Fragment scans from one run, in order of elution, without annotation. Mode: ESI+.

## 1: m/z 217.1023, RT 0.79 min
-----
m/z 86.095 (I=7);
m/z 98.976 (I=8);
m/z 125.099 (I=9);
m/z 128.102 (I=7);
m/z 157.078 (I=3);
m/z 165.003 (I=8);
m/z 183.102 (I=8);
m/z 199.073 (I=8);
m/z 199.102 (I=5);
m/z 217.105 (I=100)
-----

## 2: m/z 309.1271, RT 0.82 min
-----
m/z 95.054 (I=8);
m/z 101.096 (I=10);
m/z 119.047 (I=6);
m/z 123.041 (I=9);
m/z 136.071 (I=8);
m/z 149.062 (I=7);
m/z 165.058 (I=10);
m/z 166.084 (I=9);
m/z 175.078 (I=9);
m/z 182.081 (I=16);
m/z 245.067 (I=10);
m/z 248.088 (I=19);
m/z 264.168 (I=7);
m/z 275.106 (I=11);
m/z 275.209 (I=8);
m/z 280.987 (I=8);
m/z 282.087 (I=7);
m/z 284.934 (I=7);
m/z 288.011 (I=9);
m/z 291.149 (I=11);
m/z 302.938 (I=8);
m/z 309.131 (I=100)
-----

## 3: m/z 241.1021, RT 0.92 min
-----
m/z 125.061 (I=15);
m/z 125.095 (I=13);
m/z 160.966 (I=16);
m/z 177.123 (I=24);
m/z 193.125 (I=19);
m/z 223.203 (I=24);
m/z 241.106 (I=100)
-----

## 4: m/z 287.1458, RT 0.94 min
-----
m/z 76.038 (I=23);
m/z 96.095 (I=12);
m/z 113.060 (I=100);
m/z 114.065 (I=28);
m/z 115.063 (I=19);
m/z 157.078 (I=7);
m/z 159.076 (I=16);
m/z 167.063 (I=13);
m/z 208.106 (I=12);
m/z 243.980 (I=8);
m/z 249.136 (I=8);
m/z 251.158 (I=21);
m/z 252.033 (I=17);
m/z 252.160 (I=10);
m/z 267.131 (I=18)
-----

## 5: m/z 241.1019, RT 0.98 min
-----
m/z 105.031 (I=16);
m/z 113.064 (I=16);
m/z 154.959 (I=3);
m/z 175.004 (I=10);
m/z 183.085 (I=13);
m/z 201.177 (I=13);
m/z 207.113 (I=9);
m/z 207.136 (I=22);
m/z 223.131 (I=8);
m/z 241.104 (I=100)
-----

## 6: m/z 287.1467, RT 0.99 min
-----
m/z 109.134 (I=17);
m/z 113.060 (I=100);
m/z 114.060 (I=23);
m/z 114.091 (I=13);
m/z 151.040 (I=14);
m/z 157.081 (I=10);
m/z 172.861 (I=3);
m/z 183.104 (I=10);
m/z 207.061 (I=11);
m/z 212.072 (I=9);
m/z 220.968 (I=9);
m/z 227.069 (I=8);
m/z 230.146 (I=15);
m/z 239.037 (I=17);
m/z 269.097 (I=15);
m/z 271.121 (I=13)
-----

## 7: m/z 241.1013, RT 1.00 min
-----
m/z 99.056 (I=58);
m/z 119.094 (I=36);
m/z 140.983 (I=40);
m/z 143.105 (I=45);
m/z 197.044 (I=38);
m/z 198.027 (I=47);
m/z 202.998 (I=42);
m/z 207.142 (I=100);
m/z 208.138 (I=40);
m/z 231.121 (I=78);
m/z 235.015 (I=71);
m/z 239.096 (I=36)
-----

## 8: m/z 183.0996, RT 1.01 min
-----
m/z 85.064 (I=42);
m/z 95.052 (I=18);
m/z 97.027 (I=19);
m/z 102.087 (I=19);
m/z 109.064 (I=20);
m/z 113.963 (I=16);
m/z 122.033 (I=22);
m/z 123.080 (I=19);
m/z 124.992 (I=24);
m/z 125.057 (I=22);
m/z 126.088 (I=22);
m/z 131.974 (I=15);
m/z 139.078 (I=25);
m/z 147.079 (I=19);
m/z 157.081 (I=15);
m/z 159.971 (I=35);
m/z 160.000 (I=28);
m/z 160.053 (I=28);
m/z 166.984 (I=23);
m/z 167.069 (I=19);
m/z 177.976 (I=35);
m/z 183.097 (I=100)
-----

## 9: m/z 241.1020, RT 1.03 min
-----
m/z 125.075 (I=9);
m/z 132.980 (I=12);
m/z 143.119 (I=18);
m/z 156.996 (I=9);
m/z 165.093 (I=12);
m/z 167.146 (I=10);
m/z 183.099 (I=7);
m/z 186.062 (I=12);
m/z 205.203 (I=15);
m/z 207.134 (I=11);
m/z 213.004 (I=15);
m/z 222.909 (I=8);
m/z 223.739 (I=9);
m/z 224.120 (I=7);
m/z 226.149 (I=14);
m/z 241.103 (I=100)
-----

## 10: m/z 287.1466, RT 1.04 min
-----
m/z 113.060 (I=100);
m/z 113.085 (I=9);
m/z 114.064 (I=16);
m/z 116.097 (I=10);
m/z 116.836 (I=7);
m/z 155.078 (I=13);
m/z 164.980 (I=6);
m/z 174.986 (I=12);
m/z 184.114 (I=13);
m/z 185.150 (I=10);
m/z 203.035 (I=8);
m/z 212.031 (I=12);
m/z 223.120 (I=7);
m/z 240.024 (I=12);
m/z 252.129 (I=8);
m/z 254.090 (I=8);
m/z 269.101 (I=7);
m/z 269.173 (I=9);
m/z 271.226 (I=8);
m/z 285.125 (I=9)
-----

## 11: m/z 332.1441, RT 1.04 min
-----
m/z 85.104 (I=18);
m/z 105.033 (I=21);
m/z 114.085 (I=22);
m/z 125.061 (I=22);
m/z 149.058 (I=100);
m/z 149.098 (I=24);
m/z 150.069 (I=45);
m/z 151.067 (I=12);
m/z 159.071 (I=16);
m/z 183.072 (I=15);
m/z 199.017 (I=22);
m/z 207.053 (I=17);
m/z 215.078 (I=10);
m/z 234.869 (I=11);
m/z 262.059 (I=13);
m/z 305.112 (I=8);
m/z 312.158 (I=12);
m/z 315.262 (I=6);
m/z 317.259 (I=17);
m/z 321.113 (I=14);
m/z 324.160 (I=23)
-----

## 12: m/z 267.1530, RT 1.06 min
-----
m/z 83.088 (I=37);
m/z 99.081 (I=16);
m/z 163.112 (I=18);
m/z 185.134 (I=13);
m/z 189.089 (I=19);
m/z 196.907 (I=18);
m/z 207.066 (I=39);
m/z 208.166 (I=5);
m/z 209.147 (I=10);
m/z 211.105 (I=19);
m/z 232.163 (I=15);
m/z 249.026 (I=23);
m/z 249.083 (I=7);
m/z 250.134 (I=25);
m/z 265.140 (I=28);
m/z 267.156 (I=100)
-----

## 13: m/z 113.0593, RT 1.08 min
-----
m/z 78.093 (I=3);
m/z 113.060 (I=100)
-----

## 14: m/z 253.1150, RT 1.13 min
-----
m/z 81.071 (I=19);
m/z 91.056 (I=19);
m/z 109.068 (I=26);
m/z 111.055 (I=19);
m/z 117.093 (I=5);
m/z 166.089 (I=19);
m/z 167.092 (I=22);
m/z 169.046 (I=29);
m/z 193.050 (I=17);
m/z 197.128 (I=19);
m/z 203.018 (I=16);
m/z 235.094 (I=19);
m/z 237.169 (I=27);
m/z 253.118 (I=100)
-----

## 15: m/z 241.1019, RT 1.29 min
-----
m/z 123.082 (I=21);
m/z 164.078 (I=23);
m/z 165.120 (I=17);
m/z 169.098 (I=23);
m/z 177.046 (I=19);
m/z 205.077 (I=22);
m/z 222.156 (I=27);
m/z 230.092 (I=16);
m/z 235.021 (I=17);
m/z 241.105 (I=100)
-----

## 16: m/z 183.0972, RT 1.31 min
-----
m/z 97.958 (I=5);
m/z 98.000 (I=7);
m/z 103.965 (I=8);
m/z 113.095 (I=7);
m/z 125.097 (I=7);
m/z 130.959 (I=6);
m/z 141.084 (I=6);
m/z 143.994 (I=6);
m/z 148.979 (I=7);
m/z 155.070 (I=7);
m/z 155.142 (I=7);
m/z 157.880 (I=6);
m/z 159.063 (I=6);
m/z 159.965 (I=8);
m/z 161.973 (I=5);
m/z 164.007 (I=7);
m/z 165.092 (I=7);
m/z 166.097 (I=5);
m/z 167.104 (I=6);
m/z 170.049 (I=7);
m/z 177.972 (I=12);
m/z 183.098 (I=100)
-----

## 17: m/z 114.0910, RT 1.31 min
-----
m/z 96.079 (I=8);
m/z 114.091 (I=100)
-----

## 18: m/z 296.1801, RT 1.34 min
-----
m/z 108.843 (I=19);
m/z 114.093 (I=20);
m/z 119.086 (I=19);
m/z 120.063 (I=17);
m/z 120.969 (I=17);
m/z 153.086 (I=14);
m/z 183.098 (I=100);
m/z 184.127 (I=23);
m/z 222.929 (I=19);
m/z 235.058 (I=19);
m/z 240.262 (I=28);
m/z 247.126 (I=16);
m/z 277.121 (I=25)
-----

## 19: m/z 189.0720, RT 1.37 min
-----
m/z 118.058 (I=8);
m/z 118.073 (I=24);
m/z 119.073 (I=29);
m/z 144.040 (I=21);
m/z 144.078 (I=71);
m/z 145.087 (I=23);
m/z 146.060 (I=100);
m/z 147.063 (I=22);
m/z 170.086 (I=11);
m/z 172.100 (I=21);
m/z 189.071 (I=20)
-----

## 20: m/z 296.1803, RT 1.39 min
-----
m/z 136.059 (I=10);
m/z 136.082 (I=7);
m/z 137.083 (I=10);
m/z 139.048 (I=9);
m/z 155.085 (I=12);
m/z 183.101 (I=100);
m/z 183.137 (I=12);
m/z 184.098 (I=5);
m/z 188.892 (I=4);
m/z 228.979 (I=6);
m/z 232.030 (I=5);
m/z 245.026 (I=6);
m/z 247.085 (I=4);
m/z 273.029 (I=10);
m/z 277.082 (I=8);
m/z 277.111 (I=8)
-----

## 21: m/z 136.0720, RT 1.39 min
-----
m/z 135.050 (I=13);
m/z 136.073 (I=100);
m/z 136.096 (I=11)
-----

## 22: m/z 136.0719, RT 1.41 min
-----
m/z 136.073 (I=100)
-----

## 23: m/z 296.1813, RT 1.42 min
-----
m/z 86.097 (I=15);
m/z 121.039 (I=19);
m/z 139.046 (I=12);
m/z 143.085 (I=10);
m/z 149.132 (I=8);
m/z 151.104 (I=13);
m/z 159.064 (I=9);
m/z 177.160 (I=8);
m/z 183.098 (I=100);
m/z 183.137 (I=8);
m/z 184.078 (I=8);
m/z 184.099 (I=11);
m/z 185.074 (I=10);
m/z 185.104 (I=9);
m/z 209.121 (I=10);
m/z 218.018 (I=13);
m/z 231.117 (I=8);
m/z 239.090 (I=8);
m/z 257.082 (I=9);
m/z 275.076 (I=9);
m/z 278.127 (I=14);
m/z 285.078 (I=14)
-----

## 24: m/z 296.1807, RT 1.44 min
-----
m/z 86.103 (I=10);
m/z 114.098 (I=11);
m/z 121.041 (I=6);
m/z 124.039 (I=9);
m/z 143.109 (I=9);
m/z 154.085 (I=9);
m/z 166.094 (I=8);
m/z 177.131 (I=9);
m/z 183.021 (I=7);
m/z 183.099 (I=100);
m/z 184.097 (I=9);
m/z 186.043 (I=8);
m/z 186.081 (I=8);
m/z 256.049 (I=8);
m/z 263.169 (I=14);
m/z 277.112 (I=8);
m/z 278.123 (I=9);
m/z 279.164 (I=6)
-----

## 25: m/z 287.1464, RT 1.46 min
-----
m/z 113.059 (I=100);
m/z 143.112 (I=18);
m/z 151.074 (I=14);
m/z 153.105 (I=7);
m/z 170.973 (I=17);
m/z 187.005 (I=12);
m/z 198.026 (I=14);
m/z 219.054 (I=13);
m/z 225.141 (I=13);
m/z 234.066 (I=16);
m/z 253.157 (I=14);
m/z 259.030 (I=16);
m/z 259.248 (I=15);
m/z 275.119 (I=11)
-----

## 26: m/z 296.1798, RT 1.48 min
-----
m/z 86.097 (I=12);
m/z 111.080 (I=8);
m/z 121.038 (I=10);
m/z 123.045 (I=14);
m/z 143.021 (I=8);
m/z 151.064 (I=19);
m/z 182.086 (I=17);
m/z 183.065 (I=14);
m/z 183.099 (I=100);
m/z 185.101 (I=10);
m/z 196.128 (I=8);
m/z 209.115 (I=13);
m/z 219.095 (I=11);
m/z 253.059 (I=7);
m/z 253.965 (I=3);
m/z 254.150 (I=14);
m/z 277.114 (I=8);
m/z 278.219 (I=13)
-----

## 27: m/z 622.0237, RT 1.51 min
-----
m/z 84.044 (I=29);
m/z 186.964 (I=22);
m/z 227.877 (I=18);
m/z 249.111 (I=17);
m/z 269.944 (I=18);
m/z 270.949 (I=18);
m/z 286.973 (I=18);
m/z 290.924 (I=21);
m/z 311.943 (I=18);
m/z 336.951 (I=26);
m/z 337.101 (I=19);
m/z 341.149 (I=21);
m/z 374.113 (I=20);
m/z 389.227 (I=17);
m/z 391.982 (I=22);
m/z 413.919 (I=18);
m/z 414.965 (I=18);
m/z 415.976 (I=18);
m/z 494.878 (I=20);
m/z 540.010 (I=29);
m/z 575.940 (I=23);
m/z 622.026 (I=100)
-----

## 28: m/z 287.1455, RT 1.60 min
-----
m/z 97.066 (I=16);
m/z 113.040 (I=10);
m/z 113.061 (I=100);
m/z 113.970 (I=14);
m/z 114.059 (I=21);
m/z 129.050 (I=24);
m/z 133.099 (I=18);
m/z 136.952 (I=23);
m/z 181.086 (I=17);
m/z 202.105 (I=8);
m/z 209.023 (I=17);
m/z 220.903 (I=14);
m/z 240.231 (I=8);
m/z 246.885 (I=9);
m/z 247.135 (I=14);
m/z 269.058 (I=15);
m/z 269.130 (I=11);
m/z 277.088 (I=14)
-----

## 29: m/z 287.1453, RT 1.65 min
-----
m/z 112.888 (I=4);
m/z 113.047 (I=23);
m/z 113.062 (I=100);
m/z 151.052 (I=13);
m/z 211.027 (I=11);
m/z 213.106 (I=8);
m/z 231.088 (I=10);
m/z 240.175 (I=6);
m/z 249.115 (I=8);
m/z 255.132 (I=9);
m/z 271.170 (I=6);
m/z 285.287 (I=9)
-----

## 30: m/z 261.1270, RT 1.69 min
-----
m/z 95.057 (I=7);
m/z 113.046 (I=24);
m/z 119.090 (I=23);
m/z 125.093 (I=14);
m/z 149.096 (I=13);
m/z 159.094 (I=12);
m/z 167.102 (I=10);
m/z 191.055 (I=17);
m/z 197.053 (I=7);
m/z 207.093 (I=10);
m/z 209.101 (I=13);
m/z 225.147 (I=11);
m/z 226.173 (I=12);
m/z 227.133 (I=10);
m/z 227.160 (I=12);
m/z 243.116 (I=15);
m/z 245.089 (I=7);
m/z 247.107 (I=15);
m/z 261.131 (I=100)
-----

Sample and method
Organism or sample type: Homo sapiens
Instrument: maXis
Preparation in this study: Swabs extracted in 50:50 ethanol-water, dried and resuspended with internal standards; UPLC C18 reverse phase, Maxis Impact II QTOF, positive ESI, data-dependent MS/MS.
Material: skin swab, chest
Time: Week 3
Method: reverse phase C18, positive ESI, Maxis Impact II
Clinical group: healthy
Dataset: Lululemon clothes study
Tags: clothes, beauty
